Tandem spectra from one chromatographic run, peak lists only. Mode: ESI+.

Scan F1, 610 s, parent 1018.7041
- Vs >60%: 1018.706
- M 5-25%: 989.687	1015.203	1015.723	1016.232	1016.725
- W <5%: 87.044	99.080	117.094	175.134	203.126	287.186	337.112	371.255	505.340	563.378	619.403	639.495	679.458	737.510	793.534	795.529	853.578	911.625	969.675	990.161	1014.745	1016.148

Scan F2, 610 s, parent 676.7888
- Vs >60%: 365.135
- S 25-60%: 337.102	676.785
- M 5-25%: 81.032	117.089	338.107	366.139	673.442	673.490	673.537	674.499	675.137
- W <5%: 99.078	101.097	244.177	257.160	267.174	273.182	305.870	306.198	325.220	389.246	438.793	447.259	496.831	673.112	673.973	674.546

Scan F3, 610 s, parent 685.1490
- Vs >60%: 117.090	683.506	685.144
- S 25-60%: 99.079	101.096	115.076	186.127	215.146	233.176	247.833	273.190	305.876	325.216	343.894	363.915	387.234	438.283	496.841	505.335	506.336	563.376	621.420	677.431	679.465	682.550

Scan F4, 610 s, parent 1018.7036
- Vs >60%: 1018.702
- M 5-25%: 1015.224	1015.704	1016.219	1016.734
- W <5%: 117.090	157.119	233.176	447.290	505.334	563.372	619.411	621.421	679.435	737.506	795.550	853.581	911.654	969.661	989.624	989.674	990.188	991.174	995.699	1008.835	1014.768	1015.341	1017.132

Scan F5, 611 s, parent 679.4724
- Vs >60%: 365.134
- S 25-60%: 337.105
- M 5-25%: 117.091	338.106	366.140	676.787	677.121	677.412	677.448	677.791
- W <5%: 87.044	115.076	175.132	247.833	267.177	285.857	367.135	380.748	387.225	397.268	445.276	447.285	487.325	503.313	505.331	621.406	631.404	675.946

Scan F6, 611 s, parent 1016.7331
- Vs >60%: 87.043	1016.727
- S 25-60%: 117.090	175.131	679.451	1015.212
- M 5-25%: 81.029	115.074	233.177	337.105	371.241	447.297	506.337	563.387	621.413	677.439	737.494	795.534	909.615	912.621	989.713	990.169	995.688	1013.711	1013.763	1014.253	1014.296	1014.749

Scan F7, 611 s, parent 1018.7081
- Vs >60%: 1018.711
- M 5-25%: 1015.216	1015.716	1016.233	1016.735
- W <5%: 81.035	87.045	99.079	115.074	117.090	175.135	186.124	337.111	447.293	505.332	621.417	679.458	737.494	795.553	796.548	853.586	854.627	969.671	989.703	990.188	1014.257	1016.388	1016.974

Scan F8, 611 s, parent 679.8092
- Vs >60%: 365.137
- S 25-60%: 337.105	366.143	677.121
- M 5-25%: 157.123	175.134	247.826	338.108	367.145	389.246	438.292	505.335	563.384	676.790	677.413	677.457	677.791
- W <5%: 81.032	99.082	117.088	233.177	325.221	397.281	409.261	447.284	467.324	621.426	678.140

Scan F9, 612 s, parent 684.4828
- Vs >60%: 117.091	186.127	215.150	267.180	305.877	679.467	684.473
- S 25-60%: 81.032	99.081	157.120	175.135	233.179	244.167	247.829	313.198	325.224	365.136	366.144	371.236	389.254	409.269	409.771	447.290	505.332	561.363	680.462	681.551	682.544

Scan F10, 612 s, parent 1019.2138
- Vs >60%: 1019.215
- S 25-60%: 1017.700
- M 5-25%: 1015.716	1016.233	1016.731	1017.236
- W <5%: 87.045	175.135	291.217	371.247	389.262	447.294	505.331	561.372	563.374	621.422	622.425	679.477	737.505	738.513	795.548	796.553	853.595	854.591	969.657	990.215	1015.219	1017.552

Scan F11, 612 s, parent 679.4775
- Vs >60%: 365.137
- S 25-60%: 337.107	676.792
- M 5-25%: 117.092	247.833	338.109	366.141	447.295	467.314	496.337	677.125	677.422	677.466	677.792	679.480
- W <5%: 81.033	115.076	157.123	175.134	186.126	215.161	233.178	302.213	380.242	409.273	563.371	621.419	676.460

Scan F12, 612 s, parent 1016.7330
- Vs >60%: 1016.725
- S 25-60%: 679.468	1015.216
- M 5-25%: 81.032	87.043	115.075	117.091	157.123	175.133	233.176	389.252	447.293	505.347	563.381	621.417	680.473	737.515	738.517	795.549	853.585	854.590	911.629	969.679	994.689	995.183	1013.219	1013.762	1014.719

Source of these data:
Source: Homo sapiens
Mass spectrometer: maXis
Material: feces
Data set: Danone fermentation study
Accession: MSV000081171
